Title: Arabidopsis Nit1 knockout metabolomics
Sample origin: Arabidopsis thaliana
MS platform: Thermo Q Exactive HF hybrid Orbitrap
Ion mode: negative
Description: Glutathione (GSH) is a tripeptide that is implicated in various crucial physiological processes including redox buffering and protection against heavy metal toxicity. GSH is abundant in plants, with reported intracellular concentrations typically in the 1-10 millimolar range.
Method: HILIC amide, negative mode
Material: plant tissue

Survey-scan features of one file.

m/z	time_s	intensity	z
158.9618	595	3.1e5	-
518.9115	595	2.9e5	-
519.9087	595	2.4e5	-
262.9302	596	1.1e6	1
261.9543	596	7.6e5	1
72.4882	596	3.0e5	-
293.9437	596	8.9e5	-
226.9657	596	2.4e5	-
112.9844	596	2.3e5	-
404.9307	596	6.0e5	-
96.9589	597	2.4e5	-
177.9721	599	2.2e5	-
112.9844	599	3.1e5	-
302.1359	600	2.6e6	1
279.9204	600	7.7e5	1
148.9680	600	7.0e5	-
418.0432	600	6.9e5	1
165.9391	600	6.6e5	1
100.9324	600	5.0e5	-
324.1053	600	5.0e5	1
606.0751	600	3.2e5	-
165.0395	600	3.0e5	-
310.9336	600	2.8e5	-
133.0131	601	5.7e5	1
284.1254	601	3.1e5	-
164.9631	602	3.0e5	-
132.0291	602	2.8e5	-
278.9444	602	2.7e5	1
182.9294	602	1.1e6	1
254.0154	602	4.7e5	-
96.9684	602	2.8e5	-
323.9296	603	4.5e5	1
112.9845	603	4.0e5	-
209.9367	603	2.5e5	-
209.8923	604	2.5e5	-
91.0024	604	2.1e6	-
133.0131	605	6.0e5	-
214.8795	605	1.0e6	-
240.9020	605	1.0e6	-
241.8988	605	7.9e5	-
112.9844	605	4.0e5	-
216.8765	605	2.9e5	-
96.9684	605	2.8e5	-
322.9170	606	7.7e5	-
402.9171	606	3.3e5	-
197.8892	606	2.3e5	-
208.9359	606	9.7e5	-
305.9265	607	1.1e6	-
418.8947	607	2.2e6	-
420.8920	607	3.1e5	-
174.9692	608	7.4e5	-
305.0157	608	8.3e5	-
174.9408	608	8.1e5	-
548.8526	608	5.3e5	-
86.9751	608	5.0e5	-
177.8162	608	4.6e5	-
172.1617	608	4.4e5	-
150.9530	608	4.4e5	-
174.9749	608	4.1e5	-
174.9722	608	5.7e5	-
174.9352	608	4.8e5	-
179.9517	608	3.4e5	-
825.7493	608	2.6e5	-
311.5210	608	2.3e5	-
290.9338	609	1.1e6	-
565.3324	609	6.5e5	-
573.3258	609	2.6e5	-
826.7467	609	2.4e5	-
195.9384	609	3.3e5	-
452.8660	609	2.5e5	-
694.7890	610	3.9e6	1
499.8514	610	2.8e6	1
76.2282	610	2.7e6	-
629.8098	610	2.4e6	1
568.8238	610	1.9e6	-
118.9651	610	1.6e6	-
76.2296	610	1.4e6	-
824.7472	610	1.2e6	-
108.7178	610	8.4e5	-
177.9512	610	7.3e5	-
759.7680	610	6.7e5	-
62.7592	610	6.4e5	-
442.8615	610	6.4e5	-
630.3112	610	5.4e5	2
437.8508	610	4.5e5	-
419.8966	610	4.5e5	-
698.7819	610	3.5e5	-
695.2906	610	3.0e5	-
323.9090	610	2.9e5	-
435.3740	610	2.5e5	-
182.9451	610	1.1e6	-
312.9043	610	1.0e6	-
500.3532	610	7.0e5	2
86.9751	610	5.7e5	-
108.7202	610	4.9e5	-
437.8684	610	4.5e5	-
700.7449	610	3.9e5	-
372.9016	610	3.6e5	-
130.9648	611	3.3e6	-
241.0118	611	1.2e6	-
174.3201	611	8.1e5	-
175.5940	611	8.0e5	-
388.9758	611	5.9e5	-
303.4541	611	3.4e5	-
306.3844	611	3.1e5	-
565.0480	611	1.1e6	-
649.0011	611	7.2e5	-
472.9284	611	3.7e5	-
365.9726	611	2.7e5	-
567.8083	611	5.7e5	-
278.8800	611	4.8e5	-
632.7878	611	4.4e5	-
314.8638	611	3.8e5	-
444.8216	611	3.3e5	-
570.7868	612	2.3e6	-
98.9546	612	1.1e6	-
502.8294	612	6.1e5	-
304.8113	612	6.0e5	-
228.9136	612	5.7e5	-
182.9076	612	3.6e5	-
362.8327	612	3.6e5	-
574.7797	612	2.9e5	-
435.0391	612	2.5e5	-
451.8625	612	3.4e6	-
174.9983	612	2.9e6	-
322.9079	612	9.2e5	-
325.8974	612	6.8e5	-
172.1619	612	4.7e5	-
164.9264	612	4.3e5	-
235.9259	612	4.0e5	-
130.9825	612	3.6e5	-
420.8927	612	3.5e5	-
508.3464	612	3.1e5	-
455.8550	612	2.9e5	-
581.8208	613	5.4e5	-
86.9751	613	4.4e5	-
294.8851	613	3.3e5	-
242.9435	614	3.1e5	-
174.9777	614	2.3e5	-
91.0024	616	1.8e6	-
222.8987	616	5.2e5	-
174.9955	617	1.1e6	-
174.3221	617	3.1e5	-
101.0232	619	7.1e5	-
100.9324	619	3.5e5	-
174.9482	619	8.5e5	-
206.9722	619	8.1e5	1
225.8972	619	2.2e5	-
338.8945	620	7.8e5	-
178.9769	620	3.1e5	-
173.9256	620	3.0e5	-
112.9844	621	3.7e5	-
129.9353	622	2.2e5	-
133.0132	623	3.0e5	-
174.9959	623	4.7e5	-
175.9678	624	5.0e5	-
136.8712	625	2.8e5	-
174.9139	626	3.5e5	-
207.9181	626	2.6e5	1
322.9170	629	8.9e5	1
306.9393	629	2.9e5	-
134.8742	629	2.5e5	-
114.9875	629	2.2e5	-
133.0132	630	3.2e5	-
96.9684	630	2.3e5	-
133.0131	633	3.0e5	1
192.9583	635	1.4e6	1
197.8893	635	8.6e5	-
101.0232	635	6.0e5	-
153.8990	635	3.2e5	-
199.8864	635	2.8e5	-
133.0132	635	3.2e5	-
96.9684	637	2.4e5	-
146.9606	639	4.8e5	-
132.8668	639	2.4e5	-
180.9182	639	2.3e5	-
224.9085	639	1.2e6	1
132.8668	641	2.5e5	-
133.0132	642	3.3e5	-
170.8325	643	7.2e5	-
168.8355	643	4.8e5	-
172.8294	643	4.0e5	1
160.8411	643	4.0e5	-
141.8670	643	3.0e5	-
96.9684	644	2.5e5	-
162.8382	647	4.1e5	-
101.0232	649	6.1e5	-
197.8516	649	1.5e6	-
195.8547	649	1.3e6	-
199.8493	649	7.8e5	1
112.9845	649	5.5e5	-
141.8670	649	3.7e5	-
133.0131	649	3.4e5	-
146.9604	649	3.0e5	-
213.8827	649	3.0e5	-
132.8668	649	2.7e5	-
112.9846	651	4.4e5	-
133.0132	652	3.9e5	-
201.8474	652	3.2e5	-
96.9684	653	2.4e5	-
